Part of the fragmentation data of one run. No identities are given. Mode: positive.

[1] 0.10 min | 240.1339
strong (>30%): 85.0368 127.0807
medium (5-30%): 84.0787 149.0173 177.0460 180.9688 195.1165 198.0811 198.1133 223.1115
weak (<5%): 88.1094 139.0783 153.0937 156.0378 157.0932 157.9656 164.0709 198.1522

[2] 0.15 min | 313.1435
strong (>30%): 91.0555 149.0232 313.1436
medium (5-30%): 205.0858
weak (<5%): 65.0437 100.1124 127.0881 184.1019 214.1518 239.0683 296.1931

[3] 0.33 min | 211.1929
strong (>30%): 88.1099
medium (5-30%): 169.0957
weak (<5%): 88.0722 127.0444 127.0528 149.0544 165.0820 169.1088

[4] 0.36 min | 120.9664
strong (>30%): 120.9639
medium (5-30%): 61.0397 61.0654 79.9892

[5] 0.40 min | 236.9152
strong (>30%): 136.9401 138.9377 236.9158
weak (<5%): 176.8780

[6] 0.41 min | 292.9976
strong (>30%): 112.8960 293.0006
medium (5-30%): 136.9403
weak (<5%): 218.9407

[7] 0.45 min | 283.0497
strong (>30%): 283.0492
weak (<5%): 102.9727 114.9610 119.0485 162.9901 171.0275 181.0834 206.1563 209.1211 213.1314 223.1059 251.0696 266.9989

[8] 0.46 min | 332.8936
strong (>30%): 136.9398 234.9166 332.8946
medium (5-30%): 251.0990
weak (<5%): 251.0447 298.2168

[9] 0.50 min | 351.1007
strong (>30%): 351.0997
medium (5-30%): 309.1770
weak (<5%): 88.1189 112.8943 143.1581 186.9967 217.0220 251.1114 269.0240 269.1015 274.9806 279.2013 283.0575 288.2038 291.0785 307.0155 317.0501 333.1740

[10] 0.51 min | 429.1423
strong (>30%): 429.1447
medium (5-30%): 368.9980
weak (<5%): 100.1131 105.0682 264.9823 267.0979 331.0525 331.1205 341.1703 347.0801 347.1117 370.1445 392.9709 400.1718 412.1938 412.2282 412.3234 414.1964

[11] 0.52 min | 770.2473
strong (>30%): 425.1357
medium (5-30%): 383.1663 383.9774 384.0793 409.1579 426.1406 770.2463
weak (<5%): 200.0316 384.1767 384.2914 427.1328 428.1462

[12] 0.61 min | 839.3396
strong (>30%): 453.1676
medium (5-30%): 425.1365 839.3415

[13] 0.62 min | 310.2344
strong (>30%): 250.1774 310.2338
medium (5-30%): 237.1127 265.1832 292.2280 293.1773 293.2241
weak (<5%): 100.1147 111.0442 133.1012 149.0188 149.0988 191.1170 257.1898 275.1895 275.2064 293.1349 293.2037

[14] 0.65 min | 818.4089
strong (>30%): 415.2099 432.2399
medium (5-30%): 119.0854 281.1375 387.1786 404.2079 818.4141
weak (<5%): 135.0795 453.1653

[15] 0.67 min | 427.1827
strong (>30%): 427.1869
medium (5-30%): 126.1272
weak (<5%): 59.0607 100.1134 101.0675 101.1152 127.1340 247.1386 262.9807 263.1071 307.0790 344.9905 374.2811 379.1754 379.1843 389.2063 392.2920 410.2890

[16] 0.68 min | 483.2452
strong (>30%): 483.2514
medium (5-30%): 69.0461 119.0853 402.3465 411.3104 412.3286 415.2036 430.3447 447.3575 448.3545 465.3595 466.3637
weak (<5%): 198.1230 401.3484 423.2109 425.2004 429.3495 448.3093

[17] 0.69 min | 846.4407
strong (>30%): 415.2119 432.2374 846.4440
medium (5-30%): 119.0862
weak (<5%): 135.0829 281.1391

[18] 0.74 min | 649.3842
strong (>30%): 235.1791
medium (5-30%): 337.1038 589.3375 591.1240 649.3757
weak (<5%): 86.1003 301.1153 338.1096 453.1634 514.2926 514.3210 562.3932 562.4083 589.1395 589.1915 589.2319 614.2353 631.2343

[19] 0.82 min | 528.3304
strong (>30%): 493.3878 528.3247
medium (5-30%): 100.1124 230.2462 429.2341 457.3671 465.3636 468.1414 475.3720 493.3506 511.3965
weak (<5%): 119.0836 317.2650 363.2836 429.2141 447.3851 511.3505 511.4203

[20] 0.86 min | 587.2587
strong (>30%): 529.2075
medium (5-30%): 527.3154 587.2592
weak (<5%): 439.2131 511.2017 527.2975 551.2886

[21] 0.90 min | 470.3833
strong (>30%): 100.1122 389.3412 417.3388 435.3439 453.3528 470.3811
medium (5-30%): 83.0871 88.1134 102.1303 184.0732 185.0752 186.0798 285.1710 305.2514 399.3255 407.3339 434.3821 435.3675

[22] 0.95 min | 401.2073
strong (>30%): 59.0630 88.1134 89.1154
medium (5-30%): 88.0764 89.0791
weak (<5%): 100.1141 239.1304 240.1324 296.9556 341.1012 341.1729 366.3170 384.2825

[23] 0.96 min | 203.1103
strong (>30%): 82.9987 101.0078 143.0206 143.0548 161.0954 203.1072
medium (5-30%): 101.9472 105.0648 120.9711 123.0829 131.0921 141.0740 142.9789 143.0388 147.0776 175.1065
weak (<5%): 79.0550 143.0903

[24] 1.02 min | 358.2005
strong (>30%): 341.0954 358.2020
medium (5-30%): 91.0571 149.0246 205.0863 256.9613 313.1424
weak (<5%): 165.0656 167.0873 228.0965 239.0693 281.2157 317.1633 339.9936 340.2487

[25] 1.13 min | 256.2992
strong (>30%): 256.2994
medium (5-30%): 57.0735 60.0841
weak (<5%): 58.0687 71.0881 85.1031

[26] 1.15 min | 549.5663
strong (>30%): 256.2997 549.5654
medium (5-30%): 257.3033 258.3063

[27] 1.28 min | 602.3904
strong (>30%): 544.3369
medium (5-30%): 184.0734 526.3254 602.3927
weak (<5%): 104.1077

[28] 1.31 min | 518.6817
strong (>30%): 100.1134 146.9809 184.0701 281.2455 313.2718 455.1908 456.1912 459.2389 483.3813 501.3895
medium (5-30%): 104.1085 192.9584 256.3068 371.3253 455.1668 459.2572 483.3046 500.3836

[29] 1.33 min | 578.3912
strong (>30%): 520.3387
medium (5-30%): 184.0735 502.3276 578.3915
weak (<5%): 104.1082

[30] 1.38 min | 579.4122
strong (>30%): 521.3412
medium (5-30%): 184.0728 503.3313 520.3392
weak (<5%): 104.1083 185.0757

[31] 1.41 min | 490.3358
strong (>30%): 88.1133 490.3334
medium (5-30%): 88.0764

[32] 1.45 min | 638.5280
strong (>30%): 638.5338
medium (5-30%): 100.1131
weak (<5%): 83.0874 184.0732 236.1353 256.3063 496.3276 503.3375 518.3326 521.4175 534.2833 539.4437 560.3604 578.3361 578.3764 578.4017 580.3523 585.4618

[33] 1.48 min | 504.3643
strong (>30%): 100.1135 102.1284
medium (5-30%): 101.1156 363.2875
weak (<5%): 60.0843 83.0864 403.2278 445.2791 486.2943 487.3666

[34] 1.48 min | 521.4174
strong (>30%): 184.0732 503.3293 503.4090 521.4178
medium (5-30%): 104.1089 105.1096 185.0757 391.3568 403.2319 405.3797 461.2547 462.2561 485.3874
weak (<5%): 86.0982 125.0006 258.1133 485.4098 519.7025

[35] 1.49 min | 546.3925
strong (>30%): 184.0734 528.3434
medium (5-30%): 104.1079 529.3716
weak (<5%): 86.0979 124.9998 258.1093 363.2914 544.6127

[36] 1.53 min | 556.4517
strong (>30%): 498.3444 503.4074 521.4196 539.4305 556.4464
medium (5-30%): 379.2826 391.3557 415.2834 467.3874 485.3978 497.3407 526.3043
weak (<5%): 184.0743 223.1688 343.2615 371.2260 375.3629 405.3711

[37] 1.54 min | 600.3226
strong (>30%): 459.2490 518.3199 600.3192
medium (5-30%): 133.0856 415.2496 437.2027 540.3056 583.4421
weak (<5%): 89.0612 104.1089 177.1131 257.2499 313.2794 371.2137 497.3431

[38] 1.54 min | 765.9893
strong (>30%): 518.3201
medium (5-30%): 459.2461 519.3233 765.9826
weak (<5%): 104.1079

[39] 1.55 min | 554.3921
strong (>30%): 496.3373
medium (5-30%): 184.0729 478.3265 554.3911
weak (<5%): 104.1077

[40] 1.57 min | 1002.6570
strong (>30%): 1002.6530
medium (5-30%): 496.3364 534.2943 991.6687
weak (<5%): 104.1064 459.2502 478.3289 497.3400 510.3624 518.3200 754.9919 910.5322 992.6759

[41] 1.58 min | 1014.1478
strong (>30%): 518.3199 1014.1490
medium (5-30%): 459.2468 519.3248
weak (<5%): 104.1079 460.2468

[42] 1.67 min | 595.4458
strong (>30%): 496.3379
medium (5-30%): 184.0720
weak (<5%): 104.1082 478.3282 577.4832

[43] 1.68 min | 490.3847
strong (>30%): 88.1134 100.1129 473.3645
medium (5-30%): 88.0797 195.1216 235.1634 249.1793 251.2016 279.1540 308.1837 389.2611 455.3429 455.3639 473.2701
weak (<5%): 83.0851 83.0927 189.1713 409.3317

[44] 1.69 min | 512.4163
strong (>30%): 495.3969 512.4153
medium (5-30%): 133.0859 184.0725 185.0755 186.0778 327.2002 441.3747 459.3853 477.3917
weak (<5%): 89.0617 177.1113 221.1416 257.2455 301.2768 431.3940 452.1713 494.3480

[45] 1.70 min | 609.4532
strong (>30%): 522.3526
medium (5-30%): 184.0721 510.3517 574.4509
weak (<5%): 504.3431 551.3537 592.4611

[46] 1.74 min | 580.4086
strong (>30%): 522.3550
medium (5-30%): 184.0730 504.3439 580.4078
weak (<5%): 104.1080

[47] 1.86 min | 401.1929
strong (>30%): 401.1965
medium (5-30%): 341.1815
weak (<5%): 59.0626 88.1132 319.1775 319.2002 341.0840 341.1009 341.2012 343.1866 383.3321

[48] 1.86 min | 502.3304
strong (>30%): 443.2532 502.3263
medium (5-30%): 459.2494
weak (<5%): 100.1147 104.1077 339.2898 441.2385

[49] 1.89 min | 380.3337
strong (>30%): 320.1958
medium (5-30%): 100.1134 195.1229 251.0475 319.1952 363.3103 380.3373
weak (<5%): 321.1996 363.1762

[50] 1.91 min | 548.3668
strong (>30%): 489.2369 548.3630
medium (5-30%): 104.1083 184.0727 530.3618
weak (<5%): 86.0980 100.1139 125.0013 365.3053 407.3174 492.2766 546.6138

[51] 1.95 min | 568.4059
strong (>30%): 510.3545
medium (5-30%): 184.0734 492.3434 568.4074
weak (<5%): 104.1083

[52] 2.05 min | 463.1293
strong (>30%): 207.0330 223.0645 281.0502 297.0830 355.0721 371.0997
medium (5-30%): 149.0470 265.0212 266.9984 359.1838 429.0854 430.0851 445.1224 463.1308
weak (<5%): 73.0501 133.0101 167.0544 341.0143

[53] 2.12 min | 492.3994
strong (>30%): 251.2012 363.1702 419.2302 439.3564 475.2961 475.3778 492.3980
medium (5-30%): 100.1146 102.1285 195.1374 223.1672 233.1875 251.0465 307.1082 433.2689 457.3669
weak (<5%): 181.1209 215.1765

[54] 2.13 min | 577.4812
strong (>30%): 577.4792
medium (5-30%): 532.2757 559.4689
weak (<5%): 59.0637 100.1152 119.0855 120.0883 185.1166 264.1277 279.2307 375.3630 391.3553 435.3510 447.3495 478.1893 517.2353 541.4534 560.3861

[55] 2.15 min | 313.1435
strong (>30%): 91.0552 149.0235 295.1943 313.1399
medium (5-30%): 205.0856 239.0676 296.2577
weak (<5%): 100.1141 101.1101 119.0886 121.0263 171.1114 271.2143

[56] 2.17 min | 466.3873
strong (>30%): 403.3577 413.3390 431.3526 449.3598 466.3852
medium (5-30%): 189.1599 279.2274 333.2816 346.2162 367.3315 385.3456 389.3394 395.3318 406.1910 415.0291 448.3021
weak (<5%): 175.1501 294.3028

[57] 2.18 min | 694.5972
strong (>30%): 694.5920
medium (5-30%): 100.1122 573.4177 574.4189 579.5320 634.4284
weak (<5%): 83.0862 184.0741 279.2322 377.1904 511.3263 524.3789 559.4691 577.4747 595.4815 633.4291 635.3323 636.4054

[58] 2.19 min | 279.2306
strong (>30%): 98.9761 149.0225 158.9963 159.0321 201.0460
medium (5-30%): 173.0525 205.0870 219.0177 219.0543 219.0904
weak (<5%): 81.0705 109.1018 116.9866 121.0265 128.0647 183.0374 196.1074 196.1416

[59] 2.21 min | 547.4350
strong (>30%): 342.3079 488.2799 547.4273
medium (5-30%): 146.9811 341.3012 487.2769 529.4284
weak (<5%): 86.0989 147.9838 286.2856 433.3279 545.6030

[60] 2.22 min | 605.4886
strong (>30%): 59.0623 355.2195 485.3256 488.2684 488.2809 545.3474 545.3860 547.3538 587.4566 588.3840 588.4228
medium (5-30%): 184.0798 487.3098 545.2558 545.2838 547.3176 569.4081 587.4420

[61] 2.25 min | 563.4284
strong (>30%): 563.4241
medium (5-30%): 283.1891 339.2501 503.2603 504.2555
weak (<5%): 86.0974 104.1079 301.2135 545.4128 546.4265 561.5427

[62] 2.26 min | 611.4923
strong (>30%): 295.1939 524.3699 551.4314
medium (5-30%): 184.0720 506.3582 558.4642 576.4688 594.4797
weak (<5%): 277.2133 279.2315 280.2324 403.3596 404.3689 593.4678

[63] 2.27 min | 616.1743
strong (>30%): 616.1734
medium (5-30%): 557.1615
weak (<5%): 498.1472

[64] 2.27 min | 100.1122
strong (>30%): 55.0579 83.0881 100.1148
weak (<5%): 53.0430

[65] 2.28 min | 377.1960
strong (>30%): 256.9639 377.2007
medium (5-30%): 98.9772 295.2017 316.9859 317.0186 317.1926 335.1816
weak (<5%): 88.1087 101.1147 196.9457 249.1359 278.1586

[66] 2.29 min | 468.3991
strong (>30%): 415.3568 433.3668 451.3711 468.3965
medium (5-30%): 100.1163 133.0910 283.1715 317.2482 387.3617 391.3584 397.3466 405.3743
weak (<5%): 85.1015 89.0598 135.1229 145.1003 263.2317 285.2569

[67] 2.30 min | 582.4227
strong (>30%): 524.3698
medium (5-30%): 184.0737 506.3586 582.4225
weak (<5%): 104.1081

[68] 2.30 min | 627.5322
strong (>30%): 526.3754 627.5232
medium (5-30%): 59.0630 104.1090 184.0746 525.3636 546.3481 556.4348 574.4711 597.8334 609.4169 610.4573 610.4835
weak (<5%): 88.1192 251.1460 333.2090 525.3884 592.4792

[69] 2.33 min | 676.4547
strong (>30%): 616.1752 676.4496
medium (5-30%): 184.0735
weak (<5%): 557.1619

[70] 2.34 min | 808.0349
strong (>30%): 546.3515
medium (5-30%): 487.2767 808.0336
weak (<5%): 104.1080 547.3463

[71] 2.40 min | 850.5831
strong (>30%): 546.3509 850.5858
medium (5-30%): 465.2341 487.2782 568.3356
weak (<5%): 791.4457

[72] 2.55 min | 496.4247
strong (>30%): 479.3917 496.4199
medium (5-30%): 89.0612 133.0867 184.0728 283.1750 443.3894 461.3957 478.3301
weak (<5%): 100.1135 104.1069 177.1127 239.1438 285.2812 418.3604 435.3726 452.3662 478.3804

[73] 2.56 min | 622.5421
strong (>30%): 184.0734 622.5374
medium (5-30%): 100.1127 559.4763
weak (<5%): 165.0920 429.3690 505.4079 505.4233 523.4351 562.1892 562.3191 562.3828 569.4443 577.4754 577.4904 587.4587 605.4271 605.4691

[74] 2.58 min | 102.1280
strong (>30%): 60.0478 102.1295
medium (5-30%): 60.0851
weak (<5%): 57.0718 58.0676 74.0986

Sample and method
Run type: pooled QC
Method: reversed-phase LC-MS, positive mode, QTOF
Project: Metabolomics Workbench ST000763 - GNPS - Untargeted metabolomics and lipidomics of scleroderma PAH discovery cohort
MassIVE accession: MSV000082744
